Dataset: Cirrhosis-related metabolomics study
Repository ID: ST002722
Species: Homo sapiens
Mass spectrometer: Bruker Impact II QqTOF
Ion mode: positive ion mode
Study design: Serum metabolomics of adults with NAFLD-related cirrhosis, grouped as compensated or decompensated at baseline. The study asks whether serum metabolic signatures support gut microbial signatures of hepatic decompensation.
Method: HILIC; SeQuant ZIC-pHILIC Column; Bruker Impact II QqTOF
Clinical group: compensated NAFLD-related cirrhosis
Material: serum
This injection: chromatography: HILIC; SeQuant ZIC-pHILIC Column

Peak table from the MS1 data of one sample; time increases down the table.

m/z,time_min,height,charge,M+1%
492.332,1.20,3.5e4,1,35
475.305,1.24,1.1e4,1,33
369.359,1.25,5.7e3,1,31
271.212,1.36,6.4e3,1,20
288.239,1.37,6.3e3,1,31
754.375,1.37,4.6e3,1,57
756.387,1.37,4.5e3,1,39
771.402,1.37,2.7e3,2,77
763.893,1.37,2.6e3,2,63
438.305,1.51,1.3e4,1,21
436.290,1.51,9.7e3,1,25
482.275,1.51,4.6e3,1,31
410.274,1.52,3.4e4,1,23
393.248,1.52,1.0e4,1,23
434.274,1.52,1.0e4,1,26
458.275,1.52,4.4e3,-,-
421.280,1.52,2.6e3,-,-
224.084,1.66,4.0e3,-,-
225.077,1.71,2.5e3,-,-
223.081,1.72,4.4e4,-,-
206.054,1.72,3.2e4,1,9
428.123,1.72,1.8e4,1,20
633.166,1.72,9.3e3,1,30
838.209,1.72,7.3e3,1,43
411.097,1.72,4.5e3,1,19
680.490,1.82,7.0e4,1,49
663.463,1.82,2.6e4,1,48
702.223,1.82,6.7e3,-,-
554.184,1.82,6.4e3,-,-
630.203,1.82,4.8e3,-,-
776.241,1.82,4.7e3,-,-
704.220,1.82,4.6e3,-,-
629.203,1.82,4.6e3,-,-
850.265,1.82,3.0e3,-,-
393.294,1.87,2.6e4,1,31
536.398,1.87,1.6e4,2,63
565.419,1.87,1.4e4,2,63
543.405,1.87,1.1e4,2,51
572.424,1.87,8.6e3,-,-
614.544,1.87,8.5e3,-,-
